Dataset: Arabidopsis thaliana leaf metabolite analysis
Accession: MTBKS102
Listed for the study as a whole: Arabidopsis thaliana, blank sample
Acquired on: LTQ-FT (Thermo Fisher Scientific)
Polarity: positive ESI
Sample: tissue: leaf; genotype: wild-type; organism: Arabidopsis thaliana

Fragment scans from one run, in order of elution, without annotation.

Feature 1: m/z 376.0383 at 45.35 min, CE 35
Large, over 25%: 307.9991 | Medium, 5 to 25%: 309.0048

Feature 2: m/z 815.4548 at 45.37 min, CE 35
Large, over 25%: 505.2362, 551.2690 | Medium, 5 to 25%: 506.2960, 523.1727, 552.2858 | Small, up to 5%: 333.3378, 533.2002, 653.3986

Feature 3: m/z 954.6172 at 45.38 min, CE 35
Large, over 25%: 613.4074 | Medium, 5 to 25%: 595.4570, 757.2540 | Small, up to 5%: 335.3227, 503.4591, 521.3438, 539.5326

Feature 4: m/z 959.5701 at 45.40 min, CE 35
Large, over 25%: 681.3186, 682.3284 | Medium, 5 to 25%: 519.3212, 797.4229 | Small, up to 5%: 405.2364, 798.4198

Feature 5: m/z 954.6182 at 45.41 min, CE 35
Large, over 25%: 613.4526 | Medium, 5 to 25%: 595.4945, 757.3572 | Small, up to 5%: 335.3584, 337.3127, 521.4800

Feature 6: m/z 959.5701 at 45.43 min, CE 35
Large, over 25%: 681.3265, 682.3417 | Medium, 5 to 25%: 519.2413, 797.5176 | Small, up to 5%: 520.2921, 798.6123

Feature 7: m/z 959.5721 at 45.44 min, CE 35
Large, over 25%: 681.3132, 682.3066 | Medium, 5 to 25%: 519.3390, 797.4800 | Small, up to 5%: 405.1481, 798.5735

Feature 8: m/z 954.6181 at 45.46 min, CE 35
Large, over 25%: 613.4510 | Medium, 5 to 25%: 595.4529, 757.2797 | Small, up to 5%: 335.3462, 337.3134, 503.4344, 521.5797, 539.3934, 543.4641

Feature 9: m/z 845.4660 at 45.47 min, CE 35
Large, over 25%: 533.2698, 553.2584 | Medium, 5 to 25%: 469.2237, 534.2213, 554.3688, 761.3657 | Small, up to 5%: 391.3984, 470.1975, 521.2808, 683.4180, 762.3903

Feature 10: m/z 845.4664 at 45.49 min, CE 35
Large, over 25%: 533.2698, 553.2474 | Medium, 5 to 25%: 469.2694, 534.2686, 554.2562, 761.2784, 762.3275 | Small, up to 5%: 335.1812, 391.2350, 521.2890, 683.4662

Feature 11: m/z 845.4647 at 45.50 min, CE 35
Large, over 25%: 533.2451, 553.2549 | Medium, 5 to 25%: 469.1642, 521.1295, 534.2825, 554.2981, 761.3021 | Small, up to 5%: 303.1295, 335.2002, 683.5250, 762.3615

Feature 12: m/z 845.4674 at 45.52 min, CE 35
Large, over 25%: 533.2325, 553.2520 | Medium, 5 to 25%: 469.1506, 534.3561, 554.3575, 761.3649 | Small, up to 5%: 335.2141, 391.2174, 470.2675, 521.2472, 683.4811, 762.4683

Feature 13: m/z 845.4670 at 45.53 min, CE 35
Large, over 25%: 533.2778, 553.2354 | Medium, 5 to 25%: 469.1682, 534.3072, 554.2358, 761.4106 | Small, up to 5%: 303.1148, 391.1443, 521.3129, 683.5630, 762.4366

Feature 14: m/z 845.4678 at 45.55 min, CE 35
Large, over 25%: 533.2587, 553.2842 | Medium, 5 to 25%: 469.1845, 534.2946, 554.2957, 761.3489 | Small, up to 5%: 335.3074, 391.1761, 521.2112, 683.4952, 747.4070, 762.4218

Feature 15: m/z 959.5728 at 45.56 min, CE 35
Large, over 25%: 681.3318, 682.3429 | Medium, 5 to 25%: 519.2469, 797.4893 | Small, up to 5%: 405.1926, 520.2463, 798.5452

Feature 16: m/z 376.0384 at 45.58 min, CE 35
Large, over 25%: 307.9896 | Medium, 5 to 25%: 309.1074

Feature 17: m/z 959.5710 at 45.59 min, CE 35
Large, over 25%: 681.3297, 682.3466 | Medium, 5 to 25%: 519.2695, 797.4984 | Small, up to 5%: 405.2065, 520.2817, 798.6304

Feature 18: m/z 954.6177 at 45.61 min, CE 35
Large, over 25%: 613.3740 | Medium, 5 to 25%: 335.2051, 595.5311, 757.3483 | Small, up to 5%: 337.1563, 521.3964, 539.4757

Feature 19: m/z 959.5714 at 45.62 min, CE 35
Large, over 25%: 681.3080, 682.3146 | Medium, 5 to 25%: 519.3616 | Small, up to 5%: 520.4105, 797.4548, 798.5518

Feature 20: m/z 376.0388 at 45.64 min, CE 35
Large, over 25%: 307.9933 | Medium, 5 to 25%: 308.9949

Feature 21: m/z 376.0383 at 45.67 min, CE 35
Large, over 25%: 307.9597 | Medium, 5 to 25%: 308.9592

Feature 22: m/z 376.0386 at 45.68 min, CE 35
Large, over 25%: 307.9772 | Medium, 5 to 25%: 309.0803

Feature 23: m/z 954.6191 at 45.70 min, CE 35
Large, over 25%: 613.4395 | Medium, 5 to 25%: 595.4511, 757.3313 | Small, up to 5%: 333.2446, 335.3322, 503.4617, 739.2816, 934.3014, 935.2134

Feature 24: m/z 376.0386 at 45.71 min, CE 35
Large, over 25%: 307.9424 | Medium, 5 to 25%: 309.0075

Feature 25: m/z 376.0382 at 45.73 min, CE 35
Large, over 25%: 307.9593 | Medium, 5 to 25%: 308.9821

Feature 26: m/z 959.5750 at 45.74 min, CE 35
Large, over 25%: 681.3051, 682.3806 | Medium, 5 to 25%: 519.3154 | Small, up to 5%: 405.1213, 520.4177, 797.5355, 798.5825

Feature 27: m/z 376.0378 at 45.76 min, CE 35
Large, over 25%: 307.9194 | Medium, 5 to 25%: 309.0080

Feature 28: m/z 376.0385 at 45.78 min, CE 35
Large, over 25%: 307.9691 | Medium, 5 to 25%: 308.9813

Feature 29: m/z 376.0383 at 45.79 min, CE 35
Large, over 25%: 307.9783 | Medium, 5 to 25%: 308.9756

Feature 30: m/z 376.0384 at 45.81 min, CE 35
Large, over 25%: 307.9739 | Medium, 5 to 25%: 309.1316

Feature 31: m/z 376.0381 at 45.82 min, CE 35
Large, over 25%: 307.9671 | Medium, 5 to 25%: 309.0009

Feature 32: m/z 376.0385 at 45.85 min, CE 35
Large, over 25%: 307.9500 | Medium, 5 to 25%: 309.0738

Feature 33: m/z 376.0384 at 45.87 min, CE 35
Large, over 25%: 307.9395 | Medium, 5 to 25%: 309.0127

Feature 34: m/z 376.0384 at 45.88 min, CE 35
Large, over 25%: 307.9283 | Medium, 5 to 25%: 308.9750

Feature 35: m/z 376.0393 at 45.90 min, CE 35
Large, over 25%: 307.8977 | Medium, 5 to 25%: 309.0159

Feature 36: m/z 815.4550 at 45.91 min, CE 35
Large, over 25%: 505.2738, 551.2207 | Medium, 5 to 25%: 506.2475, 552.2416, 717.3950 | Small, up to 5%: 439.1909, 453.2072, 653.4543, 703.4260

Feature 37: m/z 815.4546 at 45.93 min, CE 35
Large, over 25%: 505.2785, 551.2531 | Medium, 5 to 25%: 506.2549, 552.2307, 717.3769 | Small, up to 5%: 333.3148, 439.2925, 453.3168, 653.3424, 703.4113, 718.4340

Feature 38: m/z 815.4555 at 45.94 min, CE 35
Large, over 25%: 505.2011, 551.3249 | Medium, 5 to 25%: 506.2385, 552.3848, 717.3980 | Small, up to 5%: 333.2281, 453.2645, 533.2553, 703.4072

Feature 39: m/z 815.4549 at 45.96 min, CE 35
Large, over 25%: 505.2276, 551.2765 | Medium, 5 to 25%: 506.2434, 552.3640, 717.2950 | Small, up to 5%: 453.2101, 523.2619, 653.4116, 703.3039

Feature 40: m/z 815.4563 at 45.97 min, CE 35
Large, over 25%: 505.2362, 551.2844 | Medium, 5 to 25%: 506.2194, 552.3866, 717.3410 | Small, up to 5%: 453.2003, 523.3010, 533.2943, 653.4540, 703.4145

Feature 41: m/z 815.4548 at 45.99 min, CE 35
Large, over 25%: 505.2041, 551.2946 | Medium, 5 to 25%: 506.2769, 552.2614, 717.3549 | Small, up to 5%: 439.1650, 453.2417, 523.2856, 533.3472, 703.3383, 718.4111

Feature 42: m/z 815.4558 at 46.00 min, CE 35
Large, over 25%: 505.2233, 551.2673 | Medium, 5 to 25%: 506.3416, 523.2866, 533.2219, 552.3659, 717.4426 | Small, up to 5%: 439.2011, 453.3313, 524.2557, 653.3817, 703.3688

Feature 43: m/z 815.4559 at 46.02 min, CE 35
Large, over 25%: 505.2874, 551.2744 | Medium, 5 to 25%: 506.3265, 523.2081, 533.3518, 552.3561, 717.4082 | Small, up to 5%: 439.1685, 453.3096, 524.1602, 534.3773, 653.3837, 703.4664, 718.4447

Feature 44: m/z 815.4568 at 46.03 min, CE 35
Large, over 25%: 505.2327, 523.2658, 533.2119, 551.2924 | Medium, 5 to 25%: 506.3283, 524.2665, 534.3289, 552.3677, 703.3391, 717.3396 | Small, up to 5%: 439.2599, 453.2047, 653.3521, 718.4721

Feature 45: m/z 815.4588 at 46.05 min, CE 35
Large, over 25%: 505.2505, 523.1888, 533.2203, 551.2816 | Medium, 5 to 25%: 506.2676, 524.2042, 534.3628, 552.2714, 717.3413 | Small, up to 5%: 439.2041, 440.1486, 453.2650, 653.3899, 703.3313

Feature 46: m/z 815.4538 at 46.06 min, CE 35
Large, over 25%: 505.2691, 523.2523, 533.2738, 551.2881 | Medium, 5 to 25%: 506.2661, 524.3469, 534.3675, 552.3096, 653.4292, 717.3052 | Small, up to 5%: 437.8991, 439.8856, 453.3539, 718.3809

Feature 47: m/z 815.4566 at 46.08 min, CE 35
Large, over 25%: 505.2754, 523.2255, 533.2985 | Medium, 5 to 25%: 506.3066, 524.2247, 534.2751, 551.2516, 552.3221 | Small, up to 5%: 440.0050, 453.3476, 635.3013, 653.4120, 717.4329

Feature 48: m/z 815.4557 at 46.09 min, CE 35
Large, over 25%: 505.2537, 523.2555, 533.2007 | Medium, 5 to 25%: 506.1784, 524.2028, 534.2072, 551.2236 | Small, up to 5%: 315.2382, 552.3017, 653.3229, 717.4594

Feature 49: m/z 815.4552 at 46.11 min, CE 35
Large, over 25%: 505.2873, 523.2042, 533.3021 | Medium, 5 to 25%: 506.3828, 524.3104, 534.3348, 551.2265, 653.3637 | Small, up to 5%: 552.1967, 717.4458

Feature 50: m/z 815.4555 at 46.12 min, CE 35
Large, over 25%: 505.1651, 523.2563, 533.2463 | Medium, 5 to 25%: 506.2460, 524.2441, 534.3155, 551.3018 | Small, up to 5%: 653.4084, 717.3214

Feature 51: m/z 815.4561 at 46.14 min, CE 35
Large, over 25%: 523.2233, 533.2347 | Medium, 5 to 25%: 505.2320, 506.3577, 524.2791, 534.2179, 551.2469 | Small, up to 5%: 440.1241, 453.3480, 552.3864, 653.3866

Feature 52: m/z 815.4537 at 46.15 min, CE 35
Large, over 25%: 505.2063, 523.2764, 533.2050 | Medium, 5 to 25%: 506.2949, 524.2543, 534.2054, 551.3228 | Small, up to 5%: 440.0656, 552.2101, 653.4209, 717.2723, 718.4176

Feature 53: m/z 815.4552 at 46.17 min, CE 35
Large, over 25%: 505.2351, 523.2715, 533.2292 | Medium, 5 to 25%: 506.3432, 524.3477, 534.3454, 551.4304 | Small, up to 5%: 453.1749, 552.3302, 653.2667, 703.4182, 717.3443, 718.2905

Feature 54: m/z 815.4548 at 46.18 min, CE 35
Large, over 25%: 505.2109, 523.1995, 533.2269 | Medium, 5 to 25%: 506.2574, 524.3584, 534.2606, 551.2954, 717.3694 | Small, up to 5%: 440.1261, 453.2441, 552.3635, 653.3871, 654.4484, 718.4088

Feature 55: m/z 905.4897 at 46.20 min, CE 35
Large, over 25%: 505.2271, 565.2401, 581.2855, 845.4655 | Medium, 5 to 25%: 497.1979, 506.2541, 566.2872, 582.3185, 641.3168, 743.2930, 821.3441, 846.4139, 887.5363 | Small, up to 5%: 642.2740

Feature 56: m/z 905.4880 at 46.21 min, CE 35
Large, over 25%: 505.2292, 565.2615, 566.3029, 581.2936, 845.4191 | Medium, 5 to 25%: 497.2165, 506.3032, 582.3177, 641.2845, 821.4124, 822.4893, 846.3975, 885.2487 | Small, up to 5%: 743.4191

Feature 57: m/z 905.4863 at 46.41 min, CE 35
Large, over 25%: 505.1963, 537.2532, 553.2748, 565.3589, 593.2985, 609.3848, 641.3388, 845.4456 | Medium, 5 to 25%: 469.2180, 506.2986, 554.2644, 594.3882, 885.3840, 887.5001

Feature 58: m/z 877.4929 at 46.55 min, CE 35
Large, over 25%: 537.2392, 553.2680, 554.2518, 565.2886, 581.2643 | Medium, 5 to 25%: 505.2058, 523.2924, 538.2805, 551.2048, 566.2421, 583.2933, 793.3567, 858.4683, 859.2953

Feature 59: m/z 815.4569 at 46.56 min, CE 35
Large, over 25%: 523.2322, 533.2313 | Medium, 5 to 25%: 425.2579, 505.1985, 524.2168, 534.3273, 717.3789 | Small, up to 5%: 411.1812, 439.9343, 506.3567, 551.4314, 653.4703, 703.4480, 718.4703

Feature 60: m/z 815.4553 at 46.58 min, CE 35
Large, over 25%: 523.2709, 533.2297 | Medium, 5 to 25%: 425.2561, 505.1765, 524.3311, 534.3235, 551.4097, 717.3473 | Small, up to 5%: 411.2312, 506.2881, 549.2332, 653.4382, 703.5184, 718.3816

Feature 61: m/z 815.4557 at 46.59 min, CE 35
Large, over 25%: 505.2488, 523.2567, 533.2853 | Medium, 5 to 25%: 425.2102, 506.3567, 524.2527, 534.3734, 551.2107, 717.3824 | Small, up to 5%: 411.2564, 552.2963, 653.4055, 704.4198

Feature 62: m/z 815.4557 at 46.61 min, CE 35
Large, over 25%: 505.2041, 523.2373, 533.1892 | Medium, 5 to 25%: 425.1021, 506.2759, 524.3326, 534.3318, 551.2736, 552.3486, 717.3369 | Small, up to 5%: 411.2809, 653.3132, 654.3296, 703.4313

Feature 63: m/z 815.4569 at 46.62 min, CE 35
Large, over 25%: 505.2359, 523.2397, 533.2583, 551.2550 | Medium, 5 to 25%: 425.0988, 506.2780, 524.3029, 534.3231, 552.2694, 653.3307, 717.4232 | Small, up to 5%: 411.1819, 440.0868, 745.4279

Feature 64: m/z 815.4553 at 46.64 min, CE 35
Large, over 25%: 505.2711, 523.2637, 533.2761, 551.2692 | Medium, 5 to 25%: 425.3450, 506.3687, 524.3140, 534.3431, 552.3596 | Small, up to 5%: 521.1866, 653.4050, 717.3186, 745.4700, 746.4116

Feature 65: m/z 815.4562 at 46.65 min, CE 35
Large, over 25%: 505.2295, 523.2367, 551.2619 | Medium, 5 to 25%: 506.3170, 524.2598, 533.2365, 534.2988, 552.3410, 745.3854 | Small, up to 5%: 333.1837, 425.1876, 549.1737, 653.5234, 703.3201

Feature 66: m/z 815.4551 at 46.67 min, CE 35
Large, over 25%: 505.2295, 551.2971 | Medium, 5 to 25%: 506.2589, 523.2662, 524.3214, 533.3644, 552.2805 | Small, up to 5%: 425.1988, 534.2803, 549.3683, 653.3610, 745.4406

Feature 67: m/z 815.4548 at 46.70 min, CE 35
Large, over 25%: 505.2198, 551.2567 | Medium, 5 to 25%: 506.2254, 523.1948, 533.3064, 552.3752 | Small, up to 5%: 333.1874, 549.3458, 653.4373, 745.3254

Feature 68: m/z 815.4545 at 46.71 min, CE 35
Large, over 25%: 505.2625, 551.2507 | Medium, 5 to 25%: 506.3604, 523.3282, 533.3126, 552.2329 | Small, up to 5%: 333.2905, 653.4863, 745.3171

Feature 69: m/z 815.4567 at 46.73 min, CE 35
Large, over 25%: 505.2680, 551.2137 | Medium, 5 to 25%: 506.2484, 523.1584, 533.3289, 552.3296 | Small, up to 5%: 425.1242, 549.3799, 653.4641, 745.4141

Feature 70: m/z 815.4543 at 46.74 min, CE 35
Large, over 25%: 505.2612, 551.2584 | Medium, 5 to 25%: 506.3266, 523.1935, 533.2956, 552.2432, 745.4259 | Small, up to 5%: 333.2159, 425.3220, 524.2555, 534.3210, 549.2812, 653.2098

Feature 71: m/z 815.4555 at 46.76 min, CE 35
Large, over 25%: 505.2633, 551.2838 | Medium, 5 to 25%: 506.3118, 523.2355, 533.2560, 552.2751 | Small, up to 5%: 333.2058, 524.3029, 549.3009, 653.4848, 745.4209

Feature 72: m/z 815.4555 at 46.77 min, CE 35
Large, over 25%: 505.2540, 551.2788 | Medium, 5 to 25%: 506.2531, 523.1912, 533.2104, 552.3447 | Small, up to 5%: 333.2376, 425.1970, 524.2902, 534.2397, 549.2664, 653.3088, 717.1783, 745.4805

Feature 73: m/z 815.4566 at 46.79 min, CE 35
Large, over 25%: 505.2655, 523.2746, 551.2766 | Medium, 5 to 25%: 506.2580, 533.2482, 552.3008 | Small, up to 5%: 425.3154, 524.3586, 534.3918, 549.1447, 653.3990, 717.3715, 745.4048

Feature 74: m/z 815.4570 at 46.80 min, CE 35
Large, over 25%: 505.2651, 523.2421, 533.3307, 551.2845 | Medium, 5 to 25%: 506.3798, 524.2136, 552.2142 | Small, up to 5%: 425.2664, 534.3739, 549.4557, 550.6778, 653.3285, 717.4001, 745.4557

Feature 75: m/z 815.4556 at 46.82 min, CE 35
Large, over 25%: 505.2164, 523.2983, 533.3367, 551.2715 | Medium, 5 to 25%: 425.2082, 506.2599, 524.3358, 534.3505, 552.2427, 717.4515 | Small, up to 5%: 333.3640, 549.3468, 653.2418, 745.3405

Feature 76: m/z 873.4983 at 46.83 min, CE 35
Large, over 25%: 533.2722, 581.2869 | Medium, 5 to 25%: 497.2051, 534.2811, 551.3670, 565.3707, 582.2507, 789.4196 | Small, up to 5%: 363.2599, 505.3063, 535.2484, 790.4611, 815.4827

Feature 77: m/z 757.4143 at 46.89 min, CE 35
Large, over 25%: 465.2091, 533.2552 | Medium, 5 to 25%: 466.1931, 534.3049 | Small, up to 5%: 595.3575

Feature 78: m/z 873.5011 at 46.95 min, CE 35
Large, over 25%: 533.2268, 581.3012 | Medium, 5 to 25%: 497.1462, 534.3193, 582.3099, 789.3662 | Small, up to 5%: 363.3402, 498.2620, 523.3030, 593.4486, 775.4133, 790.5397

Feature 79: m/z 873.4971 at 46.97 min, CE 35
Large, over 25%: 533.2960, 581.2426 | Medium, 5 to 25%: 497.2119, 534.3163, 582.2685, 789.3746 | Small, up to 5%: 363.1727, 498.1637, 523.3464, 565.2622, 593.3590, 711.3892, 773.2527, 775.4100

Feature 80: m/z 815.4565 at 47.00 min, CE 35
Large, over 25%: 523.2679, 533.2741 | Medium, 5 to 25%: 505.2573, 524.3237, 534.2689 | Small, up to 5%: 439.9398, 453.2648, 506.2965, 521.2853, 551.3686, 653.5190, 745.4213

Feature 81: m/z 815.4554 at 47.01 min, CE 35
Large, over 25%: 523.2435, 533.1974 | Medium, 5 to 25%: 524.2479, 534.2009, 745.4152 | Small, up to 5%: 505.2656, 521.2714, 653.2968

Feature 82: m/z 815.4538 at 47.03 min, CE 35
Large, over 25%: 523.2401, 533.2458 | Medium, 5 to 25%: 524.2150, 534.1858, 745.3079 | Small, up to 5%: 453.2088, 653.3691, 687.3043, 689.4498

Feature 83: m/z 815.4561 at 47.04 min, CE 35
Large, over 25%: 523.2599, 533.3174 | Medium, 5 to 25%: 524.3461, 534.4053 | Small, up to 5%: 397.1015, 453.2445, 687.4330, 689.5380, 745.3575, 746.4122

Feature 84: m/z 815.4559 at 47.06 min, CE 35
Large, over 25%: 523.2382, 533.2676 | Medium, 5 to 25%: 524.2949, 534.2769, 745.3976 | Small, up to 5%: 397.3312, 453.1802, 653.3336

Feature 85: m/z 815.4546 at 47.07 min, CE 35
Large, over 25%: 523.2411, 533.2805 | Medium, 5 to 25%: 524.2584, 534.2743 | Small, up to 5%: 453.2898, 653.3945, 745.4240, 746.3268

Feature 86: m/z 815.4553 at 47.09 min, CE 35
Large, over 25%: 523.2197, 533.2318 | Medium, 5 to 25%: 524.2919, 534.2694 | Small, up to 5%: 397.3202, 453.2350, 653.2974, 745.3005

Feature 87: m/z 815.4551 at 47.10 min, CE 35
Large, over 25%: 523.2825, 533.2918 | Medium, 5 to 25%: 524.2433, 534.2774 | Small, up to 5%: 453.2415, 505.2480, 653.4357, 745.4410, 746.3500

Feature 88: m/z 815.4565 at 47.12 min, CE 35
Large, over 25%: 523.1996, 533.2860 | Medium, 5 to 25%: 524.3270, 534.2736 | Small, up to 5%: 397.1832, 453.1990, 505.3685, 653.3738, 745.3483, 746.3197

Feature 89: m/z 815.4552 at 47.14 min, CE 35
Large, over 25%: 523.2575, 533.2197 | Medium, 5 to 25%: 505.2606, 524.2615, 534.2817 | Small, up to 5%: 453.1549, 653.4247, 745.4119

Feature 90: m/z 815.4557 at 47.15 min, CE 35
Large, over 25%: 523.2788, 533.2751 | Medium, 5 to 25%: 505.2086, 524.3453, 534.3768 | Small, up to 5%: 397.3569, 453.2031, 506.3553, 549.2435, 551.2948, 653.3406, 745.5454

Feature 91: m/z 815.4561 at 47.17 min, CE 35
Large, over 25%: 523.2593, 533.2535 | Medium, 5 to 25%: 505.2088, 506.2959, 524.3645, 534.3392, 551.3222 | Small, up to 5%: 397.2821, 453.2075, 521.3632, 549.3276, 552.3004, 745.3253, 746.2650
